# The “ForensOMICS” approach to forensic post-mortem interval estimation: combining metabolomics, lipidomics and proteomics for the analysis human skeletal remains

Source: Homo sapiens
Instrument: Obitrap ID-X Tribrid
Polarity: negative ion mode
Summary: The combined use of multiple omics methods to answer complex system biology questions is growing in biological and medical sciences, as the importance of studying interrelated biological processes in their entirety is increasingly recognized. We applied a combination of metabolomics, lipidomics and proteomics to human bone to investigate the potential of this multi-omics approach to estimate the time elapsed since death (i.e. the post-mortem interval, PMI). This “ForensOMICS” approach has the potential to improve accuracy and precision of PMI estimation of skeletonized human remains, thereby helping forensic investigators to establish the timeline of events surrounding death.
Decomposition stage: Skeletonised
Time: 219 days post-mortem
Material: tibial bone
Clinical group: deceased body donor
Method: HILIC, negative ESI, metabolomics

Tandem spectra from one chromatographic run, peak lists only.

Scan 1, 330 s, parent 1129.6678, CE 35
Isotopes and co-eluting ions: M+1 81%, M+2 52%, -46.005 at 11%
- 220.198,0.065
- 235.053,0.061
- 249.078,0.061
- 295.231,0.069
- 587.422,0.074
- 638.668,0.066
- 945.123,0.077
- 965.382,0.065
- 1050.669,0.229
- 1094.693,1.000

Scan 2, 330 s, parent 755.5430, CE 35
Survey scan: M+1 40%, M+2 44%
- 222.007,0.152
- 314.698,0.137
- 336.736,0.150
- 425.802,0.131
- 463.407,0.365
- 480.416,0.171
- 481.416,0.304
- 493.537,0.155
- 657.406,0.145
- 720.570,1.000

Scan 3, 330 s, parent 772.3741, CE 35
- 100.933,0.565
- 115.920,0.208
- 127.020,0.114
- 152.811,0.115
- 158.975,0.569
- 234.747,0.157
- 462.285,0.663
- 468.671,0.165
- 594.380,1.000
- 726.477,0.502

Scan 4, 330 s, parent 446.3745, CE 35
- 68.995,0.052
- 77.072,0.031
- 102.074,0.029
- 112.985,0.139
- 113.988,0.039
- 163.075,0.172
- 405.824,0.030
- 410.701,0.028
- 424.725,0.035
- 446.375,1.000

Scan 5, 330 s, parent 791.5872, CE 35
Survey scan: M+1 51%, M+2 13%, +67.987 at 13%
- 130.086,0.058
- 168.113,0.072
- 186.123,0.039
- 336.325,0.035
- 405.346,0.030
- 425.274,0.053
- 488.419,0.346
- 506.430,0.354
- 536.440,0.191
- 745.581,1.000

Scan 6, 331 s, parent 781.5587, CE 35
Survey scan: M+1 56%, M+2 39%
- 130.086,0.082
- 168.113,0.069
- 186.123,0.063
- 405.347,0.041
- 425.274,0.096
- 488.419,0.480
- 506.430,0.471
- 536.440,0.146
- 745.582,1.000
- 781.558,0.692

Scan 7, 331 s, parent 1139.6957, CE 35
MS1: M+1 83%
- 114.844,0.059
- 203.081,0.105
- 284.236,0.094
- 354.694,0.095
- 417.359,0.110
- 870.964,0.115
- 1049.669,0.227
- 1093.690,1.000

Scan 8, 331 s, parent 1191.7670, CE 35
- 165.831,0.321
- 221.153,0.351
- 252.897,0.332
- 317.032,0.305
- 533.277,0.349
- 535.725,0.286
- 590.670,0.328
- 915.593,0.844
- 969.606,1.000
- 1129.054,0.370

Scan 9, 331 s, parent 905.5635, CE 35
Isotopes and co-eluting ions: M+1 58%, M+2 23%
- 99.925,0.049
- 100.933,0.658
- 115.920,0.481
- 158.974,1.000
- 234.869,0.037
- 294.079,0.040
- 561.533,0.037
- 670.694,0.040
- 721.342,0.038
- 814.150,0.036

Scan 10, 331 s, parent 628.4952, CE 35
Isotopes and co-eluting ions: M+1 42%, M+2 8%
- 79.957,0.029
- 101.077,0.010
- 176.033,0.013
- 253.077,0.010
- 292.885,0.010
- 359.224,0.021
- 376.250,0.012
- 505.824,0.012
- 554.365,0.011
- 628.495,1.000

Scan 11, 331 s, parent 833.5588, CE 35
- 232.074,0.803
- 252.740,0.973
- 292.050,0.830
- 452.229,0.866
- 522.853,0.812
- 595.561,0.889
- 642.695,0.997
- 682.974,0.825
- 794.253,1.000
- 822.088,0.903

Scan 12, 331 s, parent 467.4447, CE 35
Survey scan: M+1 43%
- 142.904,0.023
- 257.916,0.025
- 287.231,0.025
- 458.675,0.029
- 467.445,1.000

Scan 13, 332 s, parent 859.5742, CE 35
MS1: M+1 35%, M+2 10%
- 112.985,1.000
- 187.814,0.118
- 233.063,0.124
- 292.683,0.122
- 293.843,0.121
- 368.886,0.122
- 589.656,0.158
- 745.582,0.138
- 780.739,0.136
- 792.010,0.145

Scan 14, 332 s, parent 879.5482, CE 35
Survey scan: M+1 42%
- 100.933,0.406
- 102.043,0.173
- 158.975,1.000
- 182.979,0.263
- 525.713,0.360

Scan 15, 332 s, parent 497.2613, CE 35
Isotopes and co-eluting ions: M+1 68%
- 100.920,0.093
- 104.887,0.096
- 119.068,0.110
- 155.123,0.095
- 196.931,0.090
- 201.013,0.091
- 351.882,0.095
- 391.230,0.125
- 491.755,0.126
- 497.262,1.000

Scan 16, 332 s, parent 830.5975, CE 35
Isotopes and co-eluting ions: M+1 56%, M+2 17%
- 186.124,0.121
- 217.900,0.125
- 381.811,0.125
- 429.506,0.120
- 438.265,0.119
- 488.418,0.354
- 506.430,0.560
- 536.442,0.161
- 546.586,0.121
- 745.581,1.000

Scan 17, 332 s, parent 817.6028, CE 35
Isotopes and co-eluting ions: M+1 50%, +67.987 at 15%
- 130.086,0.055
- 168.113,0.048
- 186.123,0.034
- 425.273,0.064
- 431.360,0.023
- 514.435,0.246
- 532.446,0.333
- 562.456,0.151
- 573.803,0.024
- 771.597,1.000

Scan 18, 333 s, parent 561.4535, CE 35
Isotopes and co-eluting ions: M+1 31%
- 79.957,0.032
- 86.921,0.022
- 112.119,0.027
- 112.985,0.042
- 140.008,0.026
- 218.942,0.026
- 338.400,0.023
- 343.658,0.025
- 515.385,0.029
- 561.452,1.000

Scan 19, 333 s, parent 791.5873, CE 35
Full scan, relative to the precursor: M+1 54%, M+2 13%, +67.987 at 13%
- 130.086,0.073
- 168.113,0.056
- 186.124,0.053
- 312.264,0.029
- 336.325,0.037
- 425.274,0.059
- 488.420,0.346
- 506.430,0.366
- 536.440,0.177
- 745.581,1.000

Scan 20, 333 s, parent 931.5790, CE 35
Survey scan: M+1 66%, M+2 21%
- 100.933,0.784
- 115.920,0.495
- 158.974,1.000
- 176.172,0.115
- 211.757,0.128
- 222.765,0.116
- 294.907,0.152
- 346.045,0.144
- 385.241,0.174
- 639.291,0.132

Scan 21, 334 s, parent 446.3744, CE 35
- 67.047,0.051
- 68.995,0.087
- 112.985,0.164
- 139.988,0.045
- 163.076,0.169
- 378.698,0.055
- 446.375,1.000

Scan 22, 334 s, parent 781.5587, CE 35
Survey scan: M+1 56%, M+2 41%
- 130.086,0.117
- 168.113,0.109
- 336.325,0.046
- 405.346,0.050
- 425.274,0.108
- 488.419,0.450
- 506.430,0.499
- 536.440,0.179
- 745.581,1.000
- 781.558,0.755

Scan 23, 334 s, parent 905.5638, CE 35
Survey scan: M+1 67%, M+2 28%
- 100.933,0.679
- 101.057,0.039
- 115.920,0.460
- 115.924,0.078
- 135.821,0.043
- 158.974,1.000
- 260.946,0.056
- 357.095,0.061
- 401.721,0.070

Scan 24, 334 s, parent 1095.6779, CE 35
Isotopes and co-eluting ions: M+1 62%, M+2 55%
- 315.185,0.170
- 417.946,0.188
- 468.442,0.176
- 573.181,0.208
- 586.756,0.171
- 649.336,0.191
- 728.437,0.177
- 1015.679,0.364
- 1024.814,0.184
- 1059.704,1.000

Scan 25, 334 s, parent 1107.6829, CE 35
- 133.968,0.088
- 265.956,0.126
- 418.205,0.148
- 435.267,0.146
- 538.712,0.144
- 612.955,0.121
- 776.171,0.166
- 1027.682,0.592
- 1061.713,0.140
- 1071.704,1.000

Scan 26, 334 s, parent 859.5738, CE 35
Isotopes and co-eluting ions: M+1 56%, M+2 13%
- 108.886,0.075
- 112.985,1.000
- 132.924,0.082
- 135.087,0.117
- 149.071,0.099
- 161.193,0.115
- 571.290,0.134
- 618.540,0.148

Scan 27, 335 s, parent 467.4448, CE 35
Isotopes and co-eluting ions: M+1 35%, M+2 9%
- 77.056,0.028
- 94.105,0.030
- 96.993,0.031
- 96.997,0.031
- 186.056,0.036
- 226.247,0.029
- 382.068,0.033
- 421.438,0.039
- 446.067,0.033
- 467.445,1.000

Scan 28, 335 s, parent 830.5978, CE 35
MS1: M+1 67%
- 128.856,0.135
- 316.328,0.132
- 357.990,0.163
- 367.998,0.123
- 488.419,0.208
- 496.756,0.139
- 506.430,0.341
- 691.903,0.130
- 736.093,0.157
- 745.582,1.000

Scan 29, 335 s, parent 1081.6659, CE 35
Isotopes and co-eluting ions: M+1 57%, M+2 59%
- 233.993,0.125
- 278.920,0.146
- 359.908,0.134
- 370.381,0.121
- 472.303,0.165
- 746.644,0.138
- 1001.656,0.193
- 1043.340,0.145
- 1045.690,1.000
- 1053.885,0.161

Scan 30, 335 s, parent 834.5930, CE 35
- 102.080,0.462
- 107.065,0.531
- 107.925,0.513
- 119.023,0.539
- 121.935,0.568
- 208.143,0.792
- 282.760,0.782
- 309.887,0.742
- 615.539,0.853
- 724.478,1.000

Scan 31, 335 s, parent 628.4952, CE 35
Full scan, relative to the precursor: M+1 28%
- 117.845,0.065
- 158.095,0.067
- 258.000,0.063
- 336.167,0.072
- 429.370,0.082
- 566.966,0.078
- 628.496,1.000

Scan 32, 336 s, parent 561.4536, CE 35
- 112.985,0.504
- 143.068,0.171
- 257.292,0.188
- 383.119,0.256
- 499.488,0.269
- 561.452,1.000

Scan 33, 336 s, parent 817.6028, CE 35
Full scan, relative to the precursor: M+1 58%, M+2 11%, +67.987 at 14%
- 130.086,0.067
- 168.113,0.068
- 186.124,0.032
- 362.341,0.026
- 425.274,0.046
- 514.435,0.383
- 532.446,0.323
- 562.455,0.163
- 596.516,0.025
- 771.597,1.000

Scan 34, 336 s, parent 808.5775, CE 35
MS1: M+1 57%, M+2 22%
- 130.086,0.112
- 305.284,0.112
- 514.435,0.176
- 515.439,0.233
- 532.447,0.181
- 533.451,0.209
- 647.372,0.116
- 672.361,0.148
- 772.602,1.000
- 808.577,0.620

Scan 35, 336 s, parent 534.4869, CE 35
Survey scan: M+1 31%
- 138.054,0.110
- 142.054,0.110
- 153.008,0.115
- 220.746,0.104
- 295.227,0.577
- 517.460,0.313
- 534.487,1.000

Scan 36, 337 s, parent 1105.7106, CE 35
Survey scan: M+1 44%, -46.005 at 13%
- 132.962,0.123
- 138.918,0.121
- 140.150,0.119
- 149.921,0.139
- 169.957,0.142
- 260.204,0.163
- 306.210,0.177
- 1015.674,0.444
- 1059.703,1.000

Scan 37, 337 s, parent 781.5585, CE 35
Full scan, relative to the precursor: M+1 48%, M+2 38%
- 130.087,0.061
- 168.113,0.067
- 336.325,0.070
- 405.347,0.087
- 425.275,0.080
- 488.421,0.434
- 506.430,0.435
- 536.442,0.163
- 745.582,1.000
- 781.558,0.716

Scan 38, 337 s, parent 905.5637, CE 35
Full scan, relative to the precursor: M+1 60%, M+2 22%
- 100.933,0.581
- 115.920,0.313
- 127.926,0.086
- 157.822,0.108
- 158.974,1.000
- 176.056,0.112
- 179.943,0.102
- 312.983,0.127
- 441.523,0.140
- 458.981,0.125

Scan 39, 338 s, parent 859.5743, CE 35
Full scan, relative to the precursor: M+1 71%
- 112.136,0.200
- 112.985,1.000
- 127.084,0.225
- 127.996,0.231
- 139.982,0.244
- 199.186,0.344
- 241.924,0.309
- 420.963,0.387
- 457.653,0.420
- 623.972,0.390

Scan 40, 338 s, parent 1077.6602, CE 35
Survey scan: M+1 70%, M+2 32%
- 159.056,0.060
- 179.925,0.066
- 217.000,0.068
- 243.263,0.073
- 432.141,0.067
- 458.423,0.075
- 697.327,0.104
- 736.409,0.078
- 844.103,0.076
- 1031.654,1.000

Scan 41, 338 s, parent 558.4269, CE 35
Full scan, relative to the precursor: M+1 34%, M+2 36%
- 79.096,0.363
- 124.839,0.302
- 261.727,0.331
- 324.216,0.351
- 522.450,1.000
- 558.428,0.546

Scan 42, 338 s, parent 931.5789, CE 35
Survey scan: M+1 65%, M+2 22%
- 100.933,0.612
- 115.920,0.460
- 158.974,1.000
- 285.723,0.214
- 335.412,0.209
- 438.122,0.233
- 536.645,0.213
- 596.937,0.249
- 635.844,0.226
- 891.686,0.220

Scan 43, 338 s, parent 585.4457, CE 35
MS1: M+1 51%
- 124.861,0.838
- 285.012,0.915
- 344.092,1.000
- 442.012,0.888

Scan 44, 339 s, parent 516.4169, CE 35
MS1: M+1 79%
- 104.942,1.000
- 134.143,0.938
- 181.232,0.875
- 228.781,0.924
- 305.274,0.933
- 315.254,0.914
- 456.019,0.861

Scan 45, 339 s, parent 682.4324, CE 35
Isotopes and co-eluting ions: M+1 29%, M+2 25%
- 90.064,0.140
- 100.933,1.000
- 115.920,0.378
- 118.935,0.137
- 158.974,0.943
- 218.920,0.137
- 224.879,0.135
- 398.455,0.140
- 408.340,0.168
- 609.110,0.147

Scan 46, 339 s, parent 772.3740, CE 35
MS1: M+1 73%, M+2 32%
- 100.933,0.614
- 115.920,0.474
- 136.972,0.211
- 158.974,1.000
- 287.071,0.191
- 352.367,0.199
- 399.712,0.250
- 462.284,0.750
- 594.381,0.887
- 726.481,0.362

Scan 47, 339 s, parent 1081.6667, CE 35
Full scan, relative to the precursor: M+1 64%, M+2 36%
- 162.947,0.215
- 178.099,0.213
- 204.838,0.262
- 248.831,0.257
- 346.319,0.260
- 362.087,0.270
- 631.681,0.260
- 769.639,0.262
- 1001.658,0.540
- 1045.691,1.000

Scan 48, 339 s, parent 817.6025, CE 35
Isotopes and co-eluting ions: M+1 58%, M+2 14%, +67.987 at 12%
- 168.114,0.055
- 168.802,0.043
- 221.996,0.043
- 254.800,0.045
- 425.275,0.103
- 514.436,0.412
- 532.445,0.376
- 562.456,0.244
- 676.444,0.044
- 771.597,1.000

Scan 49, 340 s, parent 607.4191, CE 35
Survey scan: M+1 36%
- 100.933,0.829
- 158.976,0.688
- 188.812,0.733
- 249.741,0.849
- 255.097,0.657
- 269.129,0.789
- 341.967,0.833
- 522.451,1.000
- 556.503,0.700

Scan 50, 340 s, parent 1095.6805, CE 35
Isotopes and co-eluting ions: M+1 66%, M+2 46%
- 111.969,0.096
- 116.085,0.080
- 120.844,0.089
- 122.029,0.086
- 223.045,0.126
- 244.249,0.123
- 1015.680,0.418
- 1059.706,1.000

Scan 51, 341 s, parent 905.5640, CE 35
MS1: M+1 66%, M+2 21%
- 100.933,0.516
- 115.920,0.299
- 158.974,1.000
- 228.226,0.254
- 280.322,0.249
- 360.143,0.241
- 360.172,0.248
- 391.203,0.243
- 424.922,0.226
- 815.198,0.270

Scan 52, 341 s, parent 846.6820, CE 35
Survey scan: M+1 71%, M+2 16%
- 96.960,0.069
- 105.060,0.027
- 113.022,0.034
- 115.113,0.030
- 154.852,0.038
- 168.965,0.041
- 846.683,1.000

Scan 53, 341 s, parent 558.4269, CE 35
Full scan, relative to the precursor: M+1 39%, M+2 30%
- 86.974,0.269
- 95.858,0.343
- 149.955,0.356
- 171.006,0.306
- 452.237,0.357
- 479.307,0.353
- 515.695,0.385
- 522.450,1.000
- 534.891,0.331
- 558.427,0.677

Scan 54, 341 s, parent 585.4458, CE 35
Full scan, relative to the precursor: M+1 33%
- 74.041,1.000
- 139.006,0.951
- 231.833,0.936
- 459.028,0.844

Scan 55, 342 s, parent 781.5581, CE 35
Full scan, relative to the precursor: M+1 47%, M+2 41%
- 223.995,0.134
- 335.375,0.144
- 384.736,0.135
- 464.682,0.137
- 502.436,0.250
- 520.445,0.333
- 672.945,0.147
- 737.548,0.160
- 745.582,1.000
- 781.554,0.711

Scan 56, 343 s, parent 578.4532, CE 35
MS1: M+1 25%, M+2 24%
- 102.956,0.088
- 140.896,0.068
- 197.190,0.090
- 374.846,0.069
- 542.477,1.000
- 578.453,0.490

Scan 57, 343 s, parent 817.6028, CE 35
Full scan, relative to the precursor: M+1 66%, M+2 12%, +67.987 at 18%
- 130.087,0.053
- 186.124,0.063
- 311.745,0.052
- 425.273,0.059
- 514.436,0.310
- 532.446,0.336
- 562.457,0.168
- 637.621,0.052
- 700.499,0.056
- 771.596,1.000

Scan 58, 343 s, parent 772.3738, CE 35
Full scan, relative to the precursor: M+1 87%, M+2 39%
- 100.933,0.766
- 115.920,0.345
- 158.974,0.734
- 201.802,0.230
- 249.072,0.227
- 462.284,0.759
- 580.508,0.229
- 594.381,1.000
- 686.306,0.236
- 726.478,0.771

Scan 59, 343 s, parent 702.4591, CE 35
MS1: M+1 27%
- 100.934,1.000
- 115.920,0.355
- 158.976,0.708
- 178.013,0.160
- 290.778,0.162
- 331.210,0.156
- 348.889,0.176
- 397.777,0.147
- 559.623,0.151
- 637.352,0.148

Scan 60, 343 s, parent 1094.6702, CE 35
- 130.871,0.244
- 133.145,0.255
- 162.121,0.283
- 185.828,0.300
- 550.327,0.426
- 562.605,0.302
- 571.228,0.364
- 992.409,0.369
- 1057.688,0.735
- 1059.702,1.000

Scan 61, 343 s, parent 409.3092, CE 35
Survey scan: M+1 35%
- 73.959,0.062
- 75.994,0.060
- 90.942,0.071
- 261.758,0.071
- 282.866,0.071
- 319.686,0.074
- 391.234,0.097
- 405.924,0.079
- 409.309,1.000

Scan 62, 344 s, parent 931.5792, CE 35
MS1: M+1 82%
- 100.933,0.851
- 125.030,0.367
- 158.975,1.000
- 166.897,0.417
- 189.169,0.464
- 202.153,0.440
- 257.177,0.472
- 439.526,0.493
- 492.200,0.500
- 739.363,0.599

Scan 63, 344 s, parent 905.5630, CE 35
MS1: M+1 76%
- 100.933,0.808
- 115.920,0.318
- 158.974,1.000
- 747.993,0.235
- 755.666,0.247
- 873.140,0.231

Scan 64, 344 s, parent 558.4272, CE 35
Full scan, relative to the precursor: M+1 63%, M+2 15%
- 175.229,0.750
- 194.000,0.868
- 230.749,0.880
- 240.277,0.900
- 267.302,0.783
- 275.310,0.804
- 528.521,1.000

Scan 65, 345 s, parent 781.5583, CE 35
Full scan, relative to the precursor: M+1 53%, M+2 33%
- 121.928,0.085
- 397.866,0.114
- 415.487,0.117
- 426.439,0.121
- 502.436,0.383
- 520.446,0.296
- 550.453,0.188
- 693.565,0.125
- 745.582,1.000
- 781.555,0.669

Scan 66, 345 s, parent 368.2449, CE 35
- 178.948,0.207
- 199.044,0.389
- 224.076,0.689
- 230.148,0.184
- 243.062,0.201
- 266.013,0.192
- 296.096,0.785
- 324.091,1.000

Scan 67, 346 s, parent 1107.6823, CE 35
- 111.144,0.247
- 199.131,0.254
- 265.790,0.282
- 289.313,0.322
- 335.171,0.250
- 354.738,0.275
- 824.957,0.319
- 893.848,0.351
- 939.956,0.336
- 1071.709,1.000

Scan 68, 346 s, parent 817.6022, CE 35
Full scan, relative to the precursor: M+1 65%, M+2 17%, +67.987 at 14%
- 168.113,0.114
- 182.187,0.072
- 295.803,0.082
- 322.807,0.075
- 469.266,0.071
- 514.435,0.291
- 532.446,0.368
- 562.455,0.168
- 714.684,0.074
- 771.597,1.000

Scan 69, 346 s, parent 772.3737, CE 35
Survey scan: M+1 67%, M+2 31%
- 100.933,0.615
- 115.920,0.297
- 158.974,0.946
- 179.789,0.156
- 194.805,0.154
- 303.278,0.195
- 369.266,0.169
- 462.284,0.753
- 594.381,1.000
- 726.477,0.479

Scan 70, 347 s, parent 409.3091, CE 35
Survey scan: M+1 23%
- 79.954,0.038
- 79.958,0.036
- 152.985,0.035
- 252.107,0.045
- 328.055,0.045
- 409.309,1.000

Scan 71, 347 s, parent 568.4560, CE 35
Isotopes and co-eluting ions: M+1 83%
- 88.978,0.215
- 131.140,0.240
- 277.805,0.216
- 522.451,1.000
- 536.423,0.262

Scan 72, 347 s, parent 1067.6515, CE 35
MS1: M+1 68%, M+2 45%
- 229.796,0.139
- 395.234,0.157
- 396.466,0.165
- 471.721,0.136
- 525.836,0.146
- 526.114,0.148
- 608.980,0.164
- 814.318,0.166
- 987.644,0.310
- 1031.676,1.000

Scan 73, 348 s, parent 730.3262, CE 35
- 100.934,0.489
- 115.921,0.171
- 145.984,0.129
- 158.976,0.508
- 462.288,0.952
- 493.702,0.137
- 552.338,0.923
- 584.121,0.177
- 594.385,0.735
- 684.435,1.000

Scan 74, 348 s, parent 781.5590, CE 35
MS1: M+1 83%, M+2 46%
- 241.971,0.198
- 288.980,0.188
- 463.303,0.204
- 475.322,0.200
- 502.435,0.380
- 520.444,0.290
- 675.144,0.205
- 706.663,0.204
- 745.582,1.000
- 781.562,0.646

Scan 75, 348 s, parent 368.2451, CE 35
- 145.190,0.162
- 183.050,0.277
- 188.131,0.167
- 199.044,0.359
- 224.076,0.447
- 257.058,0.178
- 296.097,0.581
- 324.092,1.000
- 357.067,0.162
- 358.676,0.164

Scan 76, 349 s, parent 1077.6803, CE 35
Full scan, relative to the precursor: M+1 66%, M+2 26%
- 128.873,0.199
- 178.162,0.207
- 186.034,0.192
- 263.183,0.213
- 274.869,0.215
- 706.455,0.244
- 738.062,0.249
- 942.893,0.285
- 987.654,0.341
- 1031.677,1.000

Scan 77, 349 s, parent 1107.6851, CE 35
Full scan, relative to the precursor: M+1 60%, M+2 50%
- 282.224,0.247
- 284.262,0.246
- 294.306,0.258
- 317.860,0.246
- 339.651,0.270
- 343.805,0.255
- 348.166,0.267
- 889.109,0.311
- 1027.679,0.426
- 1071.704,1.000

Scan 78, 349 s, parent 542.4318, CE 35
- 77.895,0.801
- 108.988,0.829
- 112.014,0.843
- 255.167,1.000
- 310.891,0.839
- 318.110,0.822

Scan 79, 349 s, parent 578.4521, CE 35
- 79.887,0.616
- 95.039,0.526
- 103.000,0.603
- 119.986,0.691
- 232.110,0.658
- 405.731,0.705
- 455.668,0.629
- 533.032,1.000
- 568.036,0.764

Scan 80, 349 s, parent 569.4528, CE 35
- 79.923,0.081
- 124.851,0.086
- 144.918,0.078
- 354.043,0.083
- 391.232,1.000
- 523.328,0.486

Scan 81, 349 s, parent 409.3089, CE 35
- 74.049,0.122
- 243.287,0.146
- 250.294,0.106
- 255.773,0.126
- 302.008,0.124
- 313.897,0.111
- 353.321,0.130
- 356.036,0.117
- 409.310,1.000

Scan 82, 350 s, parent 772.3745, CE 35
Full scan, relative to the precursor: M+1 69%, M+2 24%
- 100.933,1.000
- 158.974,0.857
- 247.143,0.396
- 301.739,0.404
- 462.284,0.530
- 463.286,0.755
- 517.124,0.475
- 594.385,0.601
- 595.382,0.923
- 727.476,0.929

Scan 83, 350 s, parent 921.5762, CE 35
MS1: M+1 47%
- 100.022,0.522
- 111.078,0.458
- 112.094,0.482
- 124.887,0.519
- 347.895,1.000
- 360.240,0.907
- 468.009,0.784
- 606.249,0.852
- 918.060,0.888

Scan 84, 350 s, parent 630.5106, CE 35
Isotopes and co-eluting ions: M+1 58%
- 103.944,0.029
- 176.064,0.030
- 199.195,0.036
- 205.249,0.034
- 216.261,0.028
- 247.144,0.030
- 249.097,0.032
- 630.511,1.000

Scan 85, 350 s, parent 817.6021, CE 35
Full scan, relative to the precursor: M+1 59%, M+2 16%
- 93.927,0.092
- 105.887,0.136
- 177.147,0.149
- 212.167,0.137
- 250.977,0.171
- 412.908,0.157
- 532.445,0.346
- 716.767,0.179
- 771.596,1.000
- 791.931,0.207

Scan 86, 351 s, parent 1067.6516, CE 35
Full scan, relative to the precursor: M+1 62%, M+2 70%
- 202.090,0.152
- 295.784,0.179
- 390.178,0.189
- 781.243,0.196
- 845.879,0.209
- 967.496,0.189
- 987.278,0.218
- 987.644,0.269
- 1001.320,0.181
- 1031.677,1.000

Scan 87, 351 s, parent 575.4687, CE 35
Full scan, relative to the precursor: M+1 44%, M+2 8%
- 347.224,0.025
- 365.979,0.018
- 488.897,0.021
- 575.470,1.000

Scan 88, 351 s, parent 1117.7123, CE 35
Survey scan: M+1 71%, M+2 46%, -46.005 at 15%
- 210.219,0.111
- 299.225,0.117
- 302.060,0.113
- 320.265,0.105
- 401.048,0.123
- 769.764,0.120
- 1027.681,0.437
- 1071.704,1.000

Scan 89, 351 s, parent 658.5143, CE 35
- 138.066,0.043
- 180.077,0.064
- 222.087,0.044
- 375.237,0.163
- 446.300,0.059
- 462.285,0.133
- 480.295,1.000
- 594.380,0.035
- 612.392,0.481
- 658.515,0.071

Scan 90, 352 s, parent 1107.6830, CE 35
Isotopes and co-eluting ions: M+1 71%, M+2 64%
- 418.207,0.111
- 460.672,0.052
- 536.249,0.057
- 635.314,0.060
- 677.330,0.057
- 989.644,0.052
- 1009.673,0.055
- 1027.678,0.358
- 1071.705,1.000
- 1107.694,0.057

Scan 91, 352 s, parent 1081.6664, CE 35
- 162.114,0.077
- 214.118,0.093
- 236.140,0.075
- 361.339,0.076
- 418.209,0.177
- 572.452,0.081
- 850.816,0.091
- 1001.664,0.384
- 1035.979,0.084
- 1045.691,1.000

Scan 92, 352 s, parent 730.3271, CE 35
- 100.934,0.438
- 115.921,0.208
- 158.976,0.481
- 375.239,0.235
- 456.125,0.119
- 462.288,0.996
- 552.338,0.754
- 594.385,0.646
- 616.559,0.127
- 684.436,1.000

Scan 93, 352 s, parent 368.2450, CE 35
- 127.118,0.147
- 199.045,0.195
- 224.076,0.609
- 242.859,0.156
- 296.096,0.446
- 324.092,1.000

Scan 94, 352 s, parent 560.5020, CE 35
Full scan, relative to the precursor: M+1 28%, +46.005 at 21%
- 112.985,1.000
- 198.050,0.105
- 204.882,0.123
- 295.226,0.539
- 364.951,0.130
- 412.106,0.124
- 437.155,0.122
- 510.033,0.123
- 543.476,0.217
- 560.502,0.647

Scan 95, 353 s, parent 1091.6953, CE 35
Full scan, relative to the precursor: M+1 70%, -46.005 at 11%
- 122.875,0.047
- 159.005,0.053
- 210.067,0.053
- 338.822,0.058
- 411.412,0.062
- 418.207,0.114
- 677.999,0.074
- 828.351,0.062
- 1001.667,0.384
- 1045.691,1.000

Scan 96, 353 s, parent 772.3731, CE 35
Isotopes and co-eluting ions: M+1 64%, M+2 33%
- 100.933,0.685
- 115.920,0.326
- 158.974,0.755
- 462.284,0.691
- 563.490,0.165
- 594.381,1.000
- 653.749,0.164
- 726.478,0.519
- 736.562,0.169
- 741.406,0.176

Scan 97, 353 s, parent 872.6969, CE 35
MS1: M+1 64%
- 96.960,0.067
- 325.275,0.073
- 340.829,0.065
- 356.663,0.073
- 393.468,0.064
- 413.470,0.063
- 444.862,0.074
- 504.825,0.068
- 711.118,0.072
- 872.698,1.000

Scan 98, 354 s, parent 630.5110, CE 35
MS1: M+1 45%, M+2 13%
- 203.172,0.052
- 285.268,0.047
- 313.390,0.044
- 395.884,0.047
- 519.175,0.044
- 630.511,1.000

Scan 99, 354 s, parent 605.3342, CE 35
- 81.103,0.123
- 100.933,1.000
- 115.920,0.550
- 139.079,0.104
- 158.975,1.000
- 221.893,0.113
- 290.803,0.113
- 343.867,0.149
- 398.107,0.122
- 421.380,0.124

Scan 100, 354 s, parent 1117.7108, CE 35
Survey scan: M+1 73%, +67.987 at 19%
- 115.144,0.053
- 125.072,0.053
- 268.758,0.088
- 390.402,0.080
- 1027.677,0.356
- 1071.706,1.000

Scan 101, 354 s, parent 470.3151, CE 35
- 96.996,0.067
- 127.882,0.085
- 129.975,0.137
- 272.856,0.086
- 312.275,0.079
- 354.975,0.071
- 355.685,0.087
- 470.316,1.000

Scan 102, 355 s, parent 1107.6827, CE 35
- 261.937,0.053
- 476.822,0.051
- 521.502,0.057
- 529.907,0.055
- 721.351,0.072
- 730.664,0.062
- 971.696,0.058
- 1009.664,0.083
- 1027.681,0.329
- 1071.706,1.000

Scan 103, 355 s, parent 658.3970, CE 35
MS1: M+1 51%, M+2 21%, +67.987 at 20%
- 214.868,0.140
- 231.949,0.147
- 252.875,0.154
- 295.047,0.153
- 404.716,0.134
- 419.001,0.154
- 480.296,0.336
- 481.296,0.303
- 482.297,0.792
- 614.394,1.000

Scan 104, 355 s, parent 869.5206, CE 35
- 118.054,0.566
- 132.997,0.607
- 142.949,0.626
- 151.863,0.629
- 167.153,0.677
- 381.735,0.715
- 386.251,0.760
- 515.811,0.886
- 696.936,0.852
- 790.047,1.000

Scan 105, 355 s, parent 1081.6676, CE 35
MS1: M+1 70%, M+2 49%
- 214.118,0.058
- 418.207,0.099
- 536.249,0.094
- 677.327,0.093
- 983.652,0.052
- 1001.665,0.419
- 1027.677,0.042
- 1045.691,1.000
- 1045.820,0.035
- 1081.662,0.088

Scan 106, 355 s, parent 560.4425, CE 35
- 112.985,1.000
- 179.105,0.135
- 179.114,0.142
- 254.855,0.129
- 269.936,0.156
- 282.354,0.135
- 295.226,0.559
- 342.156,0.165
- 524.466,0.194
- 543.476,0.251

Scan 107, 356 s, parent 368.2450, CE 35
- 64.065,0.151
- 183.050,0.241
- 195.177,0.164
- 199.045,0.228
- 224.076,0.469
- 245.260,0.161
- 268.066,0.258
- 296.097,0.445
- 301.904,0.169
- 324.092,1.000

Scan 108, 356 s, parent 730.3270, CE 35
- 100.934,0.454
- 115.921,0.186
- 148.944,0.117
- 151.810,0.116
- 158.976,0.329
- 462.288,0.853
- 524.384,0.121
- 552.338,0.724
- 594.385,0.444
- 684.436,1.000

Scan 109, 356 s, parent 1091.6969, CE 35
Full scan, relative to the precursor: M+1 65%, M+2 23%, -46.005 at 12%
- 241.825,0.058
- 414.863,0.061
- 418.206,0.083
- 497.374,0.065
- 536.250,0.089
- 677.327,0.121
- 971.658,0.070
- 983.654,0.063
- 1001.663,0.400
- 1045.690,1.000

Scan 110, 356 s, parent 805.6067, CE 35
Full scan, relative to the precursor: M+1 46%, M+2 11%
- 130.086,0.078
- 247.298,0.045
- 414.257,0.045
- 425.272,0.077
- 502.436,0.312
- 520.446,0.364
- 540.680,0.051
- 550.457,0.128
- 627.518,0.621
- 759.601,1.000

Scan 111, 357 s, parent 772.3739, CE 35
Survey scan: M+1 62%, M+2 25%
- 100.933,0.563
- 115.920,0.404
- 158.975,0.733
- 328.228,0.176
- 435.084,0.167
- 462.285,0.656
- 464.973,0.206
- 486.153,0.184
- 594.381,1.000
- 726.477,0.663

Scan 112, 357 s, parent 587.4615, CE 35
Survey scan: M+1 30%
- 227.107,0.754
- 228.215,0.717
- 271.084,1.000
- 297.056,0.734
- 346.759,0.794
- 403.226,0.805
- 507.849,0.742
- 541.356,0.752

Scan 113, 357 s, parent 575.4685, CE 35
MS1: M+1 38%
- 79.935,0.053
- 162.912,0.056
- 187.835,0.050
- 200.901,0.053
- 283.144,0.060
- 290.333,0.052
- 347.225,0.065
- 359.847,0.057
- 575.469,1.000

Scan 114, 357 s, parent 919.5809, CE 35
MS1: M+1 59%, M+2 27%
- 100.933,0.654
- 115.920,0.523
- 158.974,1.000
- 227.269,0.251
- 236.232,0.245
- 328.758,0.213
- 358.141,0.204
- 480.914,0.249
- 536.224,0.222
- 790.646,0.268

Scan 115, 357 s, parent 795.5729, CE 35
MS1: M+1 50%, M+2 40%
- 281.247,0.139
- 341.844,0.094
- 400.749,0.103
- 424.268,0.096
- 502.436,0.383
- 520.446,0.386
- 550.458,0.134
- 622.600,0.090
- 759.597,1.000
- 795.569,0.975

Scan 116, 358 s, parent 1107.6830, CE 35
- 298.771,0.105
- 474.127,0.112
- 549.459,0.102
- 775.255,0.116
- 884.594,0.101
- 958.797,0.122
- 964.002,0.114
- 1027.677,0.306
- 1071.706,1.000
- 1084.722,0.102

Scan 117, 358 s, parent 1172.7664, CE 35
- 152.072,0.078
- 244.108,0.081
- 364.206,0.087
- 510.588,0.081
- 532.945,0.094
- 562.364,0.082
- 615.348,0.095
- 979.099,0.109
- 1092.766,1.000
- 1136.787,0.415

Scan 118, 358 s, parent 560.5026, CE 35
- 86.087,0.129
- 112.985,1.000
- 115.950,0.128
- 192.770,0.144
- 205.137,0.140
- 295.227,0.646
- 399.032,0.135
- 416.428,0.138
- 543.475,0.199
- 560.502,0.638
